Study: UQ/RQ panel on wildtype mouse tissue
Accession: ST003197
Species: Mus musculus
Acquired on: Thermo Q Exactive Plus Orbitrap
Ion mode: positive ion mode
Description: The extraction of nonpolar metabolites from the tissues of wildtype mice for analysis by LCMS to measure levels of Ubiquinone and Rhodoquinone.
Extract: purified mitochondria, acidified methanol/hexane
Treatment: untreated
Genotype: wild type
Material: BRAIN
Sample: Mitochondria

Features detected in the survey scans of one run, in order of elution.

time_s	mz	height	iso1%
584	932.425	5.5e4	-
584	940.428	5.4e4	-
584	878.962	5.0e4	-
584	795.613	4.7e4	-
584	934.932	3.6e4	-
584	993.407	3.0e4	-
584	911.946	2.9e4	-
584	791.020	2.8e4	-
584	839.444	6.8e4	-
584	834.939	6.8e4	-
584	855.978	6.4e4	-
584	764.752	5.7e4	-
584	952.420	4.5e4	110
584	967.387	4.5e4	-
584	984.398	4.0e4	-
584	881.974	3.9e4	-
584	953.423	3.3e4	-
584	812.965	3.1e4	-
584	903.952	2.8e4	-
584	802.666	2.8e4	-
584	879.478	8.4e4	-
584	839.921	7.3e4	-
584	878.480	6.9e4	-
584	804.458	6.5e4	-
584	814.004	6.3e4	60
584	996.383	5.8e4	81
584	794.994	4.0e4	-
584	959.930	2.8e4	-
584	861.970	2.7e4	-
584	796.013	2.6e4	-
584	789.022	2.4e4	-
584	949.577	9.1e4	-
584	900.471	7.7e4	87
584	806.979	7.6e4	52
584	872.461	7.4e4	-
584	969.384	7.3e4	-
584	863.476	7.2e4	64
584	864.976	5.1e4	-
584	843.968	5.0e4	-
584	863.963	4.9e4	-
584	775.511	4.5e4	-
584	962.579	4.4e4	-
584	966.392	3.9e4	-
584	913.948	3.8e4	-
584	978.363	3.7e4	-
584	892.983	3.7e4	-
584	922.941	3.6e4	-
584	957.371	3.3e4	-
584	874.988	3.1e4	-
584	927.944	3.0e4	-
584	972.923	3.0e4	-
584	957.918	2.9e4	-
584	965.552	2.8e4	-
584	778.403	2.8e4	-
584	945.929	2.7e4	-
584	845.447	9.5e4	67
584	907.438	7.4e4	-
584	862.470	7.3e4	53
584	884.993	6.5e4	-
584	856.968	6.4e4	-
584	858.960	6.2e4	-
584	852.942	6.0e4	-
584	827.487	5.5e4	-
584	875.473	5.4e4	-
584	876.480	5.4e4	92
584	961.372	5.3e4	-
584	818.076	5.1e4	77
584	854.977	4.8e4	-
584	877.951	4.7e4	-
584	846.973	4.7e4	-
584	833.464	4.3e4	-
584	810.023	4.0e4	-
584	983.378	3.9e4	-
584	988.358	3.8e4	-
584	927.502	3.8e4	-
584	938.425	3.7e4	-
584	928.948	3.7e4	-
584	848.636	3.6e4	-
584	930.431	3.5e4	135
584	872.973	3.5e4	-
584	656.570	3.3e4	-
584	603.201	3.3e4	-
584	774.549	3.3e4	-
584	909.939	3.2e4	-
584	918.941	3.2e4	-
584	990.402	3.1e4	-
584	912.958	3.1e4	-
584	760.463	2.5e4	-
584	805.994	1.0e5	-
584	764.236	1.0e5	48
584	704.558	1.0e5	-
584	856.446	9.4e4	-
584	882.472	8.8e4	79
584	844.449	7.9e4	68
584	855.464	7.7e4	-
584	889.454	7.3e4	-
584	891.485	7.1e4	-
584	873.462	6.7e4	-
584	857.962	6.5e4	-
584	979.368	6.4e4	-
584	869.970	6.4e4	61
584	905.425	6.2e4	-
584	883.974	5.8e4	-
584	828.982	5.7e4	119
584	865.976	5.6e4	86
584	952.403	5.5e4	-
584	851.951	5.3e4	-
584	950.549	5.3e4	-
584	924.428	5.0e4	-
584	868.980	4.9e4	-
584	838.925	4.7e4	-
584	886.731	4.3e4	-
584	939.435	4.2e4	-
584	819.461	4.1e4	-
584	840.950	4.0e4	-
584	982.398	3.9e4	-
584	940.935	3.5e4	-
584	901.931	3.3e4	-
584	778.024	3.3e4	-
584	929.436	3.2e4	-
584	908.947	3.0e4	-
584	910.959	3.0e4	-
584	897.985	2.9e4	-
584	820.026	2.5e4	-
584	925.747	2.4e4	-
584	938.947	2.4e4	-
585	764.294	9.9e4	47
585	783.999	8.7e4	83
585	851.464	8.0e4	-
585	745.567	7.2e4	-
585	902.465	6.3e4	-
585	916.433	6.2e4	76
585	829.501	6.2e4	-
585	805.006	5.9e4	-
585	829.973	5.5e4	-
585	875.739	5.5e4	-
585	932.447	5.4e4	-
585	833.940	4.7e4	-
585	816.999	4.6e4	-
585	950.324	4.5e4	-
585	928.767	4.5e4	-
585	835.946	4.2e4	-
585	858.751	3.9e4	-
585	849.954	3.9e4	-
585	888.451	3.9e4	-
585	977.373	3.3e4	-
585	843.571	3.0e4	-
585	860.971	2.7e4	-
585	798.013	2.6e4	-
585	864.447	9.4e4	-
585	908.478	6.3e4	-
585	805.463	6.2e4	-
585	785.479	3.9e4	-
585	969.497	2.8e4	-
585	777.021	2.5e4	71
585	619.187	5.9e4	44
585	776.005	4.0e4	-
585	602.201	2.9e4	-
585	636.394	2.6e4	-
585	823.604	2.5e4	-
585	917.455	5.5e4	-
585	796.994	4.6e4	-
585	914.443	3.9e4	-
585	884.748	3.6e4	-
585	936.530	3.4e4	-
585	829.998	3.4e4	-
585	876.494	4.4e4	-
585	621.201	3.2e4	-
585	915.434	4.5e4	-
585	977.776	2.5e4	-
585	906.440	4.3e4	-
585	862.625	3.2e4	-
585	914.460	2.9e4	-
585	604.201	2.3e4	-
586	907.454	5.5e4	-
586	764.896	4.9e4	-
586	858.734	4.7e4	62
586	926.486	4.1e4	-
586	877.484	4.0e4	-
586	848.976	3.9e4	-
586	852.971	3.6e4	-
586	889.430	3.5e4	-
586	784.580	8.7e4	-
586	601.516	2.7e4	-
586	858.968	2.5e4	-
586	817.555	8.6e4	-
586	854.428	7.5e4	-
586	918.456	3.1e4	-
586	962.541	2.6e4	-
586	636.379	2.4e4	-
586	976.763	3.9e4	-
586	759.429	7.8e4	-
586	795.603	5.8e4	-
586	905.443	4.7e4	-
586	900.457	4.4e4	-
586	685.389	2.7e4	-
586	820.011	2.6e4	-
586	719.543	2.5e4	-
586	916.448	8.8e4	-
586	774.600	3.8e4	-
586	873.471	3.5e4	-
586	759.577	6.5e4	-
586	886.425	5.7e4	-
586	800.642	4.6e4	-
586	933.533	4.4e4	-
586	921.511	4.3e4	-
586	610.333	3.7e4	-
586	950.526	3.4e4	-
586	922.496	2.9e4	-
587	874.476	7.1e4	-
587	898.726	5.3e4	64
587	824.428	5.1e4	-
587	932.452	4.8e4	-
587	862.482	2.8e4	-
587	775.534	2.5e4	-
587	925.503	9.3e4	-
587	949.539	6.1e4	-
587	733.628	5.4e4	-
587	819.436	5.2e4	-
587	791.987	3.5e4	-
587	884.421	3.3e4	-
587	917.456	5.8e4	-
587	858.545	4.4e4	-
587	891.460	7.1e4	-
587	622.372	2.7e4	-
587	864.434	1.0e5	-
587	650.522	9.6e4	-
587	877.552	3.1e4	-
587	797.004	2.5e4	-
587	991.388	6.0e4	-
587	929.439	2.9e4	-
587	934.536	5.6e4	-
587	993.399	3.3e4	-
587	828.695	3.0e4	-
588	927.518	4.9e4	-
588	908.458	3.8e4	-
588	772.619	2.5e4	-
588	998.498	2.3e4	-
588	893.638	2.2e4	-
588	765.636	8.9e4	-
588	971.432	6.2e4	-
588	896.459	5.8e4	-
588	745.582	5.5e4	-
588	824.462	4.0e4	-
588	930.591	3.8e4	-
588	993.381	3.4e4	-
588	974.438	2.5e4	-
588	953.473	2.5e4	-
588	933.538	7.1e4	-
588	989.394	6.0e4	58
588	771.593	3.4e4	-
588	918.463	3.1e4	-
588	963.527	2.4e4	-
588	968.495	8.3e4	-
588	970.490	4.5e4	-
588	879.398	3.3e4	-
588	984.469	2.9e4	-
588	920.489	2.6e4	-
588	917.473	6.6e4	-
588	835.520	5.9e4	-
588	892.640	5.7e4	-
588	975.428	3.3e4	-
588	829.707	2.9e4	-
588	986.451	2.7e4	83
588	632.635	2.6e4	-
588	964.506	2.5e4	-
588	861.437	4.4e4	-
588	973.430	3.9e4	-
589	874.489	6.2e4	-
589	915.448	6.1e4	-
589	826.563	4.5e4	-
589	800.663	4.5e4	-
589	977.437	3.5e4	-
589	918.454	3.4e4	-
589	785.487	3.2e4	-
589	924.492	3.1e4	-
589	974.454	2.6e4	-
589	954.480	2.4e4	-
589	972.448	3.4e4	-
589	967.503	7.2e4	-
589	939.468	5.3e4	-
589	863.576	5.3e4	-
589	947.557	4.9e4	-
589	932.438	4.7e4	-
589	949.536	4.5e4	-
589	722.490	3.3e4	-
589	998.510	2.7e4	-
589	919.501	2.4e4	-
589	775.400	2.3e4	-
589	864.607	3.7e4	57
589	705.561	3.3e4	-
589	632.645	3.1e4	-
589	862.611	2.6e4	-
589	950.525	2.5e4	-
589	884.535	7.2e4	-
589	764.293	6.5e4	-
589	784.504	4.9e4	-
589	886.460	4.3e4	-
589	996.523	3.6e4	-
589	771.517	3.5e4	-
589	772.614	3.4e4	-
589	879.410	3.3e4	-
589	878.404	2.7e4	-
589	790.239	2.4e4	-
589	940.550	5.8e4	-
589	994.520	4.0e4	-
589	861.557	3.3e4	-
589	931.437	7.1e4	-
589	892.485	6.0e4	-
589	914.434	5.4e4	-
589	822.634	5.3e4	-
589	863.584	4.5e4	-
589	827.693	3.6e4	-
589	921.490	3.1e4	-
589	904.444	2.9e4	-
589	978.456	2.9e4	-
590	882.451	7.2e4	-
590	803.452	6.6e4	-
590	926.525	4.9e4	-
590	970.500	3.6e4	-
590	913.584	5.9e4	-
590	948.530	2.7e4	-
590	799.543	2.3e4	-
590	774.549	6.5e4	-
590	978.475	3.2e4	-
590	972.463	2.5e4	-
590	892.630	5.6e4	-
590	878.412	2.6e4	-
590	922.484	2.5e4	-
590	965.490	1.0e5	-
590	902.433	4.9e4	-
590	940.540	4.0e4	-
590	886.443	3.7e4	-
590	878.569	3.4e4	-
590	918.470	2.7e4	-
590	818.585	6.8e4	-
591	834.528	9.9e4	-
591	939.473	5.4e4	-
591	891.468	7.6e4	-
591	903.433	3.5e4	-
591	861.421	2.7e4	-
591	966.493	8.4e4	-
591	863.567	5.8e4	-
591	946.518	4.5e4	-
591	773.518	2.6e4	-
591	885.548	8.2e4	-
591	937.451	5.7e4	-
591	927.758	5.6e4	-
591	977.462	4.2e4	-
591	824.467	3.2e4	63
591	938.434	2.9e4	-
591	843.454	2.6e4	-
591	950.521	2.3e4	-
591	979.465	3.5e4	71
591	800.660	4.0e4	-
592	913.452	8.1e4	-
592	819.445	5.8e4	-
592	770.565	5.8e4	-
592	830.427	2.8e4	77
592	654.550	3.8e4	-
592	860.540	7.9e4	-
592	885.540	7.3e4	-
592	764.748	4.5e4	-
592	826.683	2.9e4	-
592	979.458	2.9e4	-
592	839.427	2.6e4	-
592	994.501	2.4e4	57
592	940.474	4.2e4	-
592	845.442	3.6e4	-
592	935.547	3.1e4	-
592	871.449	2.4e4	-
592	607.509	2.5e4	-
593	795.580	3.0e4	-
593	843.430	2.7e4	-
593	818.437	9.4e4	-
593	876.403	4.1e4	-
593	830.401	3.7e4	-
593	960.548	3.1e4	-
593	840.443	2.5e4	-
593	940.462	3.9e4	-
593	824.441	2.9e4	-
593	901.557	5.6e4	-
593	874.488	4.1e4	-
593	938.446	2.9e4	-
593	932.484	2.5e4	-
593	872.459	2.7e4	-
593	823.452	2.4e4	-
594	861.538	4.0e4	-
594	842.447	3.0e4	-
594	969.485	2.9e4	-
594	945.493	6.0e4	-
594	872.466	2.6e4	-
594	865.450	5.4e4	-
594	949.534	3.4e4	-
594	858.531	8.2e4	-
594	781.576	3.1e4	-
594	845.470	2.7e4	-
594	913.422	6.8e4	-
594	861.564	3.9e4	-
594	908.643	4.7e4	-
